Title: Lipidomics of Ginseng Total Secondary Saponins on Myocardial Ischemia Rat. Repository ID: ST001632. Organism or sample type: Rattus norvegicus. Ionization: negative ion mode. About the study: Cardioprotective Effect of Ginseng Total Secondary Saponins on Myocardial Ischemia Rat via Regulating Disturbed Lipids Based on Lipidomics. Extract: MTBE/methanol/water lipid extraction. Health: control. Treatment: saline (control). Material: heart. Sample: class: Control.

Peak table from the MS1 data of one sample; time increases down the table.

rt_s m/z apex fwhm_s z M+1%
520 625.316 2.0e3 7 - -
521 499.283 8.8e3 5 - -
521 1066.623 8.5e3 4 - -
521 552.367 4.4e3 7 - -
521 918.495 3.5e3 12 - -
521 684.297 2.8e3 5 - -
521 967.666 2.8e3 15 - -
523 504.310 6.6e3 8 - -
523 534.282 6.2e3 7 - -
523 805.410 3.6e3 15 - -
523 602.269 2.4e3 5 - -
523 599.262 1.6e3 4 - -
523 501.282 1.5e3 26 - -
523 599.382 9.7e2 5 - -
524 485.283 4.2e3 5 - -
525 999.717 6.7e3 7 1 54
525 599.307 1.9e3 11 - -
525 642.378 1.6e3 4 - -
526 462.300 8.9e3 7 - -
526 614.269 5.5e3 7 - -
526 530.287 3.5e3 4 - -
526 736.480 1.6e3 17 - -
527 592.287 7.2e3 7 - -
527 623.237 3.9e3 37 - -
527 682.256 2.2e3 5 - -
528 538.316 3.1e3 5 - -
529 580.363 3.8e3 11 - -
529 592.266 2.7e3 17 - -
530 554.326 1.3e4 5 1 28
532 437.268 4.4e3 10 - -
535 589.334 1.8e3 19 - -
536 492.310 2.9e3 4 - -
537 602.258 6.3e3 84 - -
540 579.292 7.1e3 7 - -
540 763.532 5.7e3 7 1 49
541 616.285 6.6e3 7 - -
541 828.555 6.2e3 13 1 24
541 961.629 5.8e3 5 - -
541 939.643 2.5e3 10 - -
541 453.267 2.4e3 5 - -
543 530.326 8.3e3 5 - -
543 570.356 1.5e3 13 - -
544 715.471 5.6e3 9 - -
544 840.312 3.5e3 8 - -
544 612.368 2.8e3 6 - -
546 772.324 1.0e4 8 1 37
546 698.320 6.8e3 7 - -
546 653.339 6.2e3 9 - -
546 612.351 2.8e3 5 - -
546 721.326 2.2e3 6 - -
546 568.672 1.6e3 6 - -
546 568.701 1.4e3 4 - -
547 569.375 7.2e3 4 - -
547 738.536 6.2e3 5 - -
547 626.320 6.2e3 6 1 22
547 1108.717 4.7e3 5 - -
547 1124.620 3.3e3 5 - -
547 568.111 2.5e3 5 1 48
547 582.377 2.4e3 10 - -
547 568.137 2.4e3 6 2 69
547 568.128 2.3e3 5 2 69
547 568.121 2.1e3 6 1 57
547 568.633 2.1e3 6 2 65
547 568.650 2.0e3 10 3 78
547 568.734 1.9e3 5 - -
547 720.311 1.8e3 4 - -
547 568.809 1.7e3 4 - -
547 568.051 1.7e3 6 - -
547 568.722 1.6e3 4 - -
547 568.760 1.6e3 5 2 94
547 568.036 1.4e3 9 - -
547 567.910 1.3e3 6 - -
547 568.682 1.3e3 5 - -
547 568.785 1.2e3 5 3 98
547 568.070 1.2e3 5 - -
548 594.377 7.5e3 6 1 40
548 652.323 5.4e3 7 - -
548 545.864 5.2e3 4 - -
548 922.640 4.7e3 4 - -
548 1081.696 4.4e3 4 - -
548 612.387 4.3e3 6 - -
548 568.607 2.9e3 5 - -
548 838.594 2.5e3 11 - -
548 569.240 2.4e3 4 - -
548 568.106 2.2e3 5 2 99
548 568.082 2.2e3 4 2 95
548 568.593 2.1e3 5 3 53
548 568.058 2.1e3 5 2 102
548 568.655 1.7e3 4 3 90
548 568.098 1.7e3 5 - -
548 568.116 1.6e3 4 - -
548 567.855 1.6e3 6 3 146
548 567.611 1.5e3 5 3 94
548 567.810 1.4e3 4 3 156
548 568.796 1.3e3 5 3 101
548 567.844 1.2e3 4 - -
548 568.021 1.1e3 5 - -
548 568.748 1.1e3 6 2 103
548 568.004 1.1e3 5 - -
549 1003.639 4.4e3 8 1 40
549 568.077 1.9e3 5 2 112
550 1047.640 1.5e3 5 - -
551 500.278 6.2e3 18 - -
551 1023.642 2.1e3 8 - -
552 501.836 8.5e3 5 - -
552 548.287 7.3e3 4 - -
552 716.474 2.7e3 29 - -
552 1004.609 2.0e3 6 - -
553 481.296 4.8e3 7 - -
553 564.270 4.0e3 8 - -
553 829.557 4.0e3 15 - -
553 1005.590 2.6e3 6 - -
553 627.406 1.7e3 8 - -
554 524.316 4.5e3 6 - -
555 556.340 9.5e3 6 - -
555 480.334 5.6e3 6 1 28
555 480.357 3.6e3 4 1 32
555 480.346 3.6e3 8 1 43
555 480.351 3.5e3 7 1 34
555 480.369 3.2e3 4 - -
555 918.492 2.6e3 8 - -
556 684.270 7.5e3 7 - -
556 966.660 7.4e3 16 1 49
556 565.286 6.1e3 8 - -
556 791.489 4.6e3 21 - -
556 610.266 4.4e3 8 - -
556 538.268 3.1e3 5 - -
557 1029.688 4.1e3 4 - -
558 1022.567 6.9e3 5 1 44
558 1042.634 3.9e3 7 - -
559 1000.661 7.4e3 4 1 44
559 1129.787 5.1e3 7 1 76
559 566.346 2.0e3 10 - -
560 538.314 1.2e4 7 1 26
560 495.289 6.3e3 7 - -
560 451.786 5.8e3 5 - -
560 509.241 3.4e3 5 - -
560 911.557 3.1e3 4 - -
560 889.556 3.0e3 7 - -
560 990.605 3.0e3 4 - -
560 662.364 2.6e3 7 - -
560 1053.543 2.3e3 4 - -
560 952.568 2.2e3 5 - -
561 993.541 8.3e3 7 1 79
561 536.260 6.1e3 7 - -
561 723.232 3.8e3 9 - -
561 1061.529 3.5e3 5 - -
561 976.569 1.8e3 7 - -
562 655.244 5.6e3 8 - -
562 939.641 4.9e3 14 - -
564 958.615 6.2e3 7 - -
564 980.599 2.3e3 5 - -
564 557.345 1.8e3 5 - -
565 574.313 8.1e3 5 - -
565 588.331 4.4e3 20 - -
565 792.494 2.7e3 4 - -
565 736.479 2.1e3 7 - -
565 587.238 1.1e3 13 - -
566 805.410 3.5e3 9 1 49
567 526.294 1.2e3 11 - -
568 627.409 1.2e3 7 - -
571 730.408 4.0e3 7 - -
571 793.404 3.1e3 4 - -
571 477.299 2.7e3 5 - -
572 464.315 6.1e3 5 - -
573 473.283 6.8e3 7 - -
573 564.332 2.2e3 37 - -
576 666.537 4.1e3 4 - -
576 532.341 1.9e3 11 - -
577 650.366 7.2e3 7 1 42
579 530.303 3.6e3 5 - -
579 592.266 1.5e3 8 - -
581 852.562 2.5e3 9 - -
582 562.314 6.2e3 8 1 37
585 661.277 2.9e3 32 - -
587 623.237 4.1e3 33 - -
587 829.559 2.4e3 9 - -
587 568.266 1.6e3 32 - -
589 827.562 7.8e3 12 - -
589 465.299 7.4e3 7 - -
589 939.642 5.3e3 7 1 49
589 718.567 4.3e3 4 - -
589 966.664 4.1e3 10 1 73
589 918.496 3.5e3 7 - -
589 805.410 3.0e3 16 - -
591 950.675 2.4e3 13 - -
591 838.594 2.1e3 27 - -
596 728.392 6.7e3 4 - -
599 610.373 7.9e3 5 - -
599 712.441 6.2e3 7 1 32
600 740.471 3.2e3 7 1 54
602 712.397 9.8e3 4 1 41
603 664.381 3.8e3 9 - -
607 904.577 1.2e3 4 - -
608 576.329 5.3e3 5 - -
612 855.585 2.6e3 9 - -
613 728.392 1.8e3 7 - -
614 827.562 6.6e3 7 - -
614 564.332 2.3e3 19 - -
614 829.559 2.0e3 4 - -
